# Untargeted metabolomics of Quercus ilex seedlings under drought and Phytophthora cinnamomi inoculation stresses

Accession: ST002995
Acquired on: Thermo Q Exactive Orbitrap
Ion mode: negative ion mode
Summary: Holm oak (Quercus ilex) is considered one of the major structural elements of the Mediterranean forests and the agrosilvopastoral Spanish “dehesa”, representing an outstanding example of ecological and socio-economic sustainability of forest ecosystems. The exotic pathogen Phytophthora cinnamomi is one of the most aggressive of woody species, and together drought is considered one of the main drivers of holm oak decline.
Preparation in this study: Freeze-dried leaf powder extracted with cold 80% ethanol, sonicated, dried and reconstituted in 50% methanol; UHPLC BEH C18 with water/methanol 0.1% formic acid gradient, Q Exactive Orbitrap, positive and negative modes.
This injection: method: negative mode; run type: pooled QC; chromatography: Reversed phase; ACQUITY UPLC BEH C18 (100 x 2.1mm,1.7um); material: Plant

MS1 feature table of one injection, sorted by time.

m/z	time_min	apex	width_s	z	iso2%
115.9205	3.99	1.6e6	6	-	-
401.0539	3.99	1.5e6	4	-	-
123.0448	3.99	1.4e6	1	-	-
419.0296	3.99	8.9e5	3	-	-
433.9936	3.99	8.1e5	2	-	-
1017.2106	3.99	8.1e5	3	1	-
213.0404	3.99	7.8e5	2	-	-
191.0196	3.99	2.5e6	6	-	-
144.9233	3.99	1.7e6	6	-	-
609.1249	3.99	8.6e5	4	-	-
407.0072	4.00	5.1e6	5	1	-
389.0533	4.00	3.8e6	5	-	-
337.0829	4.00	2.0e6	5	-	-
132.9233	4.00	1.9e6	5	-	-
78.9589	4.00	1.5e6	3	-	-
114.9339	4.00	1.1e6	3	-	-
587.1368	4.00	8.6e5	4	-	-
100.9335	4.01	5.3e6	3	-	-
109.0290	4.01	3.7e6	2	-	-
123.0446	4.01	1.9e6	2	-	-
353.0702	4.01	1.8e6	4	-	-
130.9440	4.01	1.8e6	5	-	-
409.0300	4.01	1.4e6	6	-	-
388.9964	4.01	1.2e6	5	-	-
313.0922	4.01	1.1e6	3	-	-
647.1384	4.01	9.9e5	5	1	-
159.0449	4.01	9.2e5	3	-	-
117.9285	4.01	2.3e6	3	-	-
677.1263	4.01	1.4e6	4	1	-
327.0528	4.01	1.2e6	3	-	-
615.1279	4.01	1.0e6	4	-	-
727.1934	4.01	9.5e5	4	1	-
286.7471	4.01	9.2e5	3	-	-
291.4244	4.01	8.9e5	3	-	-
869.2295	4.02	5.4e6	3	1	15
689.1505	4.02	9.4e5	5	-	-
245.0817	4.03	6.5e6	4	1	-
405.0696	4.03	3.1e6	4	1	-
112.9895	4.03	2.4e6	43	-	-
290.0581	4.03	1.6e6	4	-	-
133.0141	4.03	1.5e6	6	-	-
301.1036	4.03	1.4e6	3	-	-
179.0348	4.03	1.4e6	5	-	-
144.7899	4.03	1.2e6	3	-	-
286.7547	4.03	1.2e6	2	-	-
291.4168	4.03	1.1e6	2	-	-
289.7590	4.03	1.1e6	3	-	-
635.0885	4.03	1.1e6	4	1	-
221.0816	4.03	1.0e6	4	-	-
96.9678	4.03	1.0e6	5	-	-
72.2693	4.03	4.4e6	4	-	-
385.0327	4.03	3.7e6	4	1	-
165.0191	4.03	2.7e6	5	-	-
117.9286	4.03	2.4e6	3	-	-
288.3905	4.03	1.9e6	2	-	-
203.0712	4.03	1.3e6	3	-	-
290.0884	4.03	1.1e6	4	-	-
164.0112	4.03	1.0e6	3	-	-
187.0398	4.03	8.0e5	3	-	-
463.0879	4.04	3.2e6	3	1	-
323.0327	4.04	2.4e6	4	1	-
481.1342	4.04	1.5e6	4	-	-
121.0292	4.04	1.4e6	5	-	-
167.0347	4.04	1.3e6	4	-	-
421.0233	4.04	1.3e6	5	1	-
632.0612	4.04	1.0e6	5	-	-
205.0503	4.04	9.5e5	4	-	-
311.0528	4.04	8.4e5	4	-	-
151.0399	4.04	8.9e6	33	1	-
110.9756	4.04	3.8e6	5	-	-
125.0240	4.04	3.7e6	6	-	-
465.1039	4.04	3.3e6	3	1	-
149.0240	4.04	1.4e6	6	-	-
435.0925	4.04	9.4e5	5	-	-
101.9336	4.04	8.3e5	5	-	-
123.0448	4.05	2.2e6	2	-	-
401.0541	4.05	1.4e6	3	1	-
203.0560	4.05	1.0e6	3	-	-
163.0397	4.05	3.9e6	3	1	-
358.0622	4.05	3.3e6	6	-	-
891.1335	4.05	2.2e6	3	2	-
451.1240	4.05	1.8e6	3	1	-
119.0500	4.05	1.4e6	3	-	-
113.9887	4.06	5.0e6	2	-	-
204.0300	4.06	2.7e6	4	-	-
625.1559	4.06	1.2e6	3	1	-
746.0938	4.06	3.7e6	3	2	-
405.0805	4.06	1.7e6	3	1	-
747.6021	4.06	1.4e6	5	-	-
333.0614	4.06	1.3e6	7	1	-
345.1187	4.07	3.5e6	2	1	-
435.0696	4.07	3.5e6	3	1	-
487.1664	4.07	8.8e5	3	1	-
451.1603	4.07	8.0e5	4	-	-
756.1068	4.07	1.4e6	3	2	-
433.1349	4.07	8.0e5	3	1	-
112.9813	4.08	1.4e6	2	-	-
329.0876	4.08	6.2e6	4	1	2
425.1452	4.08	3.4e6	3	1	-
183.0297	4.08	1.2e6	4	1	-
728.6596	4.09	9.0e5	14	-	-
748.1090	4.09	2.8e6	4	2	-
219.1236	4.09	1.5e6	3	-	-
584.6262	4.09	1.3e6	9	2	-
495.0781	4.09	1.2e6	4	1	-
319.0855	4.09	9.6e5	4	1	-
612.0754	4.10	4.1e6	4	2	-
561.1400	4.11	8.5e6	3	1	6
633.0732	4.11	2.0e6	4	1	-
584.1245	4.11	2.0e6	9	1	-
455.1559	4.11	1.1e6	3	1	-
211.0611	4.12	1.2e6	3	1	-
728.1579	4.12	1.0e6	18	-	-
371.1345	4.12	8.3e5	3	1	-
483.0780	4.13	1.8e6	4	1	-
830.0971	4.13	1.2e6	4	2	-
423.0932	4.13	3.0e6	3	1	-
508.1007	4.13	1.4e6	3	2	-
1017.2101	4.13	8.9e5	3	1	23
433.0774	4.14	8.0e5	3	1	-
593.1300	4.15	6.6e6	3	1	7
113.9887	4.15	5.7e6	6	-	-
481.0988	4.15	2.3e6	3	1	-
78.9590	4.16	2.4e6	7	-	-
607.1457	4.16	1.9e6	3	1	8
652.1327	4.16	1.7e6	5	2	-
709.0784	4.16	1.6e6	3	2	-
785.0840	4.16	1.5e6	4	1	12
392.0385	4.16	1.0e6	3	2	-
395.1345	4.16	8.4e5	3	1	-
138.0559	4.16	1.0e6	3	-	-
451.2184	4.17	4.5e6	3	1	4
527.1402	4.17	2.5e6	3	1	4
403.0879	4.17	1.2e6	3	1	-
577.6320	4.17	8.0e5	5	-	-
881.1934	4.18	3.2e6	6	1	16
167.0348	4.18	1.6e6	4	1	-
465.1036	4.18	1.5e6	3	1	-
625.1159	4.18	9.9e5	4	2	-
78.9590	4.18	2.6e6	7	-	-
167.0712	4.18	1.8e6	3	1	-
165.0555	4.19	2.6e6	3	1	-
720.1588	4.19	2.6e6	15	2	-
373.0925	4.20	1.1e6	4	1	-
293.0302	4.20	9.8e5	3	1	-
407.1556	4.20	7.8e5	4	1	-
591.1142	4.21	2.3e6	4	1	-
413.1663	4.21	1.1e6	4	1	-
287.0560	4.21	4.8e6	3	1	-
113.9887	4.22	5.5e6	4	-	-
303.0508	4.22	3.2e6	4	1	-
285.0402	4.22	9.6e5	3	1	-
675.1114	4.22	2.5e6	3	1	9
645.1224	4.22	1.1e6	3	1	-
575.1191	4.22	9.4e5	5	-	-
329.0875	4.23	1.9e6	3	1	-
421.1128	4.23	1.2e6	4	1	-
347.0769	4.23	1.1e6	3	1	-
499.0860	4.23	9.1e5	3	1	-
91.0036	4.24	5.2e6	134	1	-
375.0929	4.24	9.3e5	3	1	-
551.0388	4.24	2.3e6	3	2	-
581.0910	4.24	1.2e6	3	1	-
597.1068	4.24	1.1e6	3	1	-
437.1087	4.25	2.6e6	3	1	-
327.1083	4.25	1.8e6	3	1	-
299.0770	4.25	8.4e5	3	1	-
501.1828	4.25	9.0e5	3	1	-
483.0782	4.26	2.8e6	3	1	4
603.0702	4.27	5.2e6	3	2	-
633.0729	4.27	1.6e6	3	2	-
439.1607	4.27	2.5e6	3	1	4
652.1326	4.27	1.3e6	6	2	-
457.1714	4.27	1.1e6	3	1	-
348.1297	4.28	7.2e6	3	1	3
377.0875	4.28	3.1e6	4	1	-
181.0506	4.28	2.5e6	3	1	-
963.1753	4.28	9.6e5	5	1	21
321.1188	4.28	8.7e5	3	-	-
144.0453	4.29	3.8e6	3	1	-
584.1062	4.29	1.3e6	3	2	-
647.1979	4.29	1.2e6	4	1	-
325.0926	4.30	2.2e6	3	1	-
431.1556	4.30	1.7e6	3	1	-
405.0857	4.30	1.3e6	3	1	-
100.9335	4.30	1.9e6	5	-	-
403.1243	4.30	1.4e6	3	1	-
593.1299	4.30	1.0e6	3	1	-
860.0810	4.30	7.8e5	4	2	-
78.9590	4.31	2.6e6	3	-	-
677.2082	4.31	8.2e5	3	1	-
469.1713	4.31	2.7e6	3	1	6
542.0336	4.31	1.2e6	3	2	-
447.1870	4.31	9.1e5	3	1	-
858.0661	4.31	8.5e5	3	2	-
369.0824	4.32	5.8e6	3	1	3
219.1236	4.32	1.1e6	3	-	-
121.0294	4.33	3.9e6	3	1	-
100.9335	4.33	1.8e6	2	-	-
285.1343	4.33	5.8e6	3	1	2
177.0192	4.33	4.0e6	3	1	-
194.9464	4.33	1.3e6	31	-	-
78.9590	4.35	2.6e6	2	-	-
285.0615	4.35	5.5e6	3	1	2
175.0610	4.35	1.7e6	3	-	-
382.1141	4.36	3.3e6	3	1	-
527.1402	4.36	1.8e6	3	1	7
551.0806	4.36	1.7e6	4	1	-
447.1636	4.36	1.2e6	3	1	-
521.0905	4.36	7.8e5	4	1	-
567.0964	4.37	2.2e6	4	1	-
511.1087	4.37	1.7e6	3	1	-
445.1350	4.37	1.5e6	3	1	-
142.9749	4.37	8.0e5	148	-	-
78.9590	4.38	2.7e6	4	-	-
100.9335	4.38	2.0e6	4	-	-
827.1231	4.38	1.5e6	3	1	11
417.1400	4.38	9.9e5	3	1	-
822.0997	4.38	9.2e5	3	2	-
401.1451	4.38	8.7e5	3	1	-
165.0191	4.38	1.8e6	4	1	-
467.0359	4.38	1.8e6	3	2	-
489.0805	4.39	1.0e6	4	1	33
413.1663	4.39	7.6e5	4	1	-
451.2184	4.39	1.9e6	3	1	-
358.1295	4.39	7.7e5	2	-	-
511.1793	4.40	1.5e6	3	1	-
686.0649	4.40	1.0e6	6	2	-
541.1690	4.40	1.8e6	3	1	5
392.0384	4.40	1.3e6	3	2	-
647.1980	4.41	3.7e6	5	1	8
177.0192	4.41	1.3e6	3	1	-
860.0816	4.42	1.5e6	3	2	-
179.0349	4.42	6.1e6	3	1	-
579.1504	4.42	4.5e6	3	1	7
425.1452	4.42	2.7e6	4	1	4
169.0141	4.42	1.8e6	10	1	-
523.1664	4.42	1.6e6	3	1	-
175.0974	4.42	9.5e5	3	-	-
677.2081	4.42	8.8e5	2	1	-
299.0405	4.43	8.4e5	3	1	-
449.1088	4.44	2.9e6	3	1	-
495.1145	4.44	1.0e6	3	1	-
535.0855	4.44	9.7e5	3	1	-
409.0598	4.45	1.7e6	3	1	-
391.1245	4.45	3.3e6	3	1	4
652.6344	4.46	8.4e5	9	2	-
501.1828	4.46	2.4e6	3	1	-
954.0977	4.46	1.2e6	3	2	-
449.2028	4.46	9.8e5	3	1	-
143.0348	4.46	9.2e5	4	-	-
483.1142	4.47	4.0e6	3	1	5
78.9590	4.47	2.5e6	9	-	-
100.9335	4.47	1.9e6	4	-	-
175.0611	4.47	1.8e6	3	1	-
453.1191	4.47	1.7e6	3	1	-
325.0927	4.47	4.6e6	4	1	3
453.0674	4.47	1.8e6	3	1	-
652.1327	4.48	1.3e6	9	-	-
784.0764	4.48	1.2e6	3	2	-
247.0247	4.48	1.1e6	3	-	-
307.0094	4.48	1.1e6	3	1	-
686.0651	4.48	1.0e6	3	2	-
384.1451	4.48	2.2e6	3	1	-
401.0876	4.48	2.0e6	3	1	-
417.1403	4.48	1.8e6	3	1	-
785.0837	4.49	1.7e6	5	2	-
729.1455	4.49	4.9e6	3	1	14
415.1245	4.50	4.7e6	3	1	-
709.0786	4.50	3.2e6	3	2	-
429.1036	4.50	2.1e6	3	1	-
861.0896	4.50	1.7e6	3	2	-
677.2085	4.50	8.8e5	3	1	-
355.1033	4.51	3.2e6	3	1	-
451.2185	4.51	1.4e6	5	1	-
538.0556	4.51	1.3e6	3	2	-
436.0882	4.52	8.8e5	2	1	-
347.0770	4.53	5.0e6	3	1	4
508.1007	4.53	1.3e6	3	2	-
407.1558	4.53	9.3e5	3	1	-
369.0824	4.53	2.8e6	5	1	-
593.1301	4.53	1.9e6	3	1	8
259.0722	4.53	1.3e6	3	1	-
261.0879	4.53	1.0e6	4	1	-
287.1499	4.54	1.5e6	2	1	-
113.9887	4.54	5.8e6	2	-	-
523.1665	4.54	3.2e6	2	1	7
395.1920	4.55	2.4e6	3	1	-
437.1087	4.55	1.6e6	3	1	-
503.1770	4.55	1.6e6	3	1	-
587.0572	4.56	1.5e6	2	2	-
469.0048	4.56	1.3e6	3	1	-
357.1189	4.56	1.0e6	3	1	-
431.1193	4.56	9.3e5	4	1	-
601.0544	4.56	8.1e5	2	2	-
407.0982	4.56	3.4e6	3	1	-
493.1539	4.57	1.5e6	3	1	-
199.0975	4.57	1.4e6	3	1	-
675.1115	4.57	9.0e6	3	1	7
477.1378	4.57	2.1e6	3	1	-
341.1238	4.57	2.0e6	2	1	-
623.1405	4.57	1.8e6	2	1	-
645.1224	4.58	4.6e6	3	1	8
300.1087	4.58	3.3e6	3	1	-
691.1279	4.58	2.1e6	2	1	11
575.1191	4.58	1.8e6	3	-	-
613.1118	4.58	1.5e6	2	1	29
635.0888	4.58	1.2e6	4	1	13
491.1227	4.58	9.7e5	3	1	-
599.1155	4.58	7.9e5	2	1	-
576.1267	4.58	4.6e6	3	2	-
525.2184	4.58	7.7e5	3	1	-
389.0877	4.59	1.0e6	6	1	-
453.1614	4.59	8.2e5	2	-	-
471.1506	4.59	2.6e6	3	1	-
437.0727	4.59	8.5e5	3	1	-
319.0820	4.60	4.7e6	3	1	-
459.1507	4.60	2.8e6	3	1	-
403.1242	4.60	1.1e6	2	1	-
499.0649	4.60	1.0e6	2	1	-
436.0878	4.60	9.0e5	3	1	-
541.0256	4.61	4.1e6	3	2	-
337.0927	4.61	4.0e6	3	1	-
241.1080	4.61	1.9e6	3	1	-
116.9284	4.61	6.7e6	3	-	-
100.9335	4.61	2.7e6	12	-	-
571.2030	4.61	1.8e6	3	1	-
423.1060	4.61	1.6e6	3	1	-
439.1220	4.61	1.5e6	3	1	-
593.1301	4.61	1.1e6	3	1	-
541.1925	4.62	8.4e6	2	1	-
861.0891	4.62	2.9e6	3	2	-
541.2135	4.62	1.9e6	3	1	-
587.1979	4.62	1.9e6	3	1	-
229.0690	4.62	1.5e6	3	1	-
409.1502	4.62	1.4e6	3	1	-
259.0586	4.62	1.3e6	3	-	-
639.1692	4.62	1.0e6	2	1	-
784.0759	4.62	9.4e5	3	2	-
323.0325	4.62	2.7e6	3	1	33
429.1036	4.62	2.2e6	2	1	-
217.0504	4.62	1.7e6	3	1	-
466.0281	4.62	1.0e6	3	2	-
327.0518	4.62	9.5e5	3	-	-
551.0388	4.63	4.0e6	3	2	-
391.1010	4.63	2.6e6	3	1	-
215.0349	4.63	2.2e6	3	1	-
361.1121	4.63	2.0e6	3	1	-
407.1170	4.63	1.3e6	3	1	-
439.1606	4.63	1.1e6	3	1	-
327.0719	4.63	3.9e6	3	1	4
467.1193	4.64	2.4e6	2	1	-
387.1297	4.64	9.7e5	4	-	-
168.9893	4.64	8.1e5	5	-	-
477.0673	4.64	4.9e6	4	1	6
617.0494	4.64	1.6e6	2	2	-
403.1607	4.64	1.3e6	2	1	-
531.1928	4.65	8.9e6	3	1	5
485.1876	4.65	1.2e6	2	1	-
583.1640	4.65	1.1e6	3	1	-
377.1239	4.65	1.0e6	2	-	-
860.5832	4.65	8.3e5	6	-	-
469.1712	4.65	9.4e5	3	1	-
512.0591	4.65	7.9e5	4	2	-
335.0771	4.66	5.2e6	3	1	-
387.0485	4.66	3.4e6	3	1	-
468.0438	4.66	3.1e6	3	2	-
503.1769	4.66	1.7e6	3	1	-
435.1293	4.66	1.1e6	2	1	-
403.0644	4.66	3.3e6	3	1	-
357.0590	4.66	2.4e6	2	1	-
611.0675	4.66	1.2e6	3	2	-
453.1032	4.66	1.0e6	3	1	-
325.0481	4.66	9.3e5	3	1	30
469.1504	4.66	8.5e5	2	1	-
179.0349	4.66	7.7e5	3	-	-
353.1451	4.67	1.4e6	2	1	-
287.0560	4.67	9.5e5	3	-	-
501.1766	4.67	8.8e5	4	-	-
239.0560	4.67	8.4e5	2	-	-
541.1923	4.67	5.9e6	2	1	47
447.1507	4.67	4.8e6	2	1	4
363.1659	4.67	4.8e6	3	1	3
587.1979	4.67	1.4e6	3	1	-
508.1007	4.67	1.2e6	3	2	-
411.1870	4.67	8.6e5	5	1	-
429.1400	4.68	3.8e6	3	1	-
431.1193	4.68	1.7e6	3	1	-
499.1610	4.68	9.2e5	4	1	-
227.0924	4.68	9.2e5	3	-	-
159.0661	4.68	8.9e5	3	-	-
467.0360	4.68	7.6e5	3	2	-
303.0871	4.68	8.5e5	2	1	-
449.2028	4.69	3.5e6	3	1	-
395.1920	4.69	2.2e6	2	1	-
860.0813	4.69	9.2e5	6	-	-
100.9335	4.70	2.4e6	2	-	-
413.1664	4.70	8.7e5	3	-	-
323.0325	4.70	1.4e6	2	1	30
511.2027	4.70	9.9e5	3	1	-
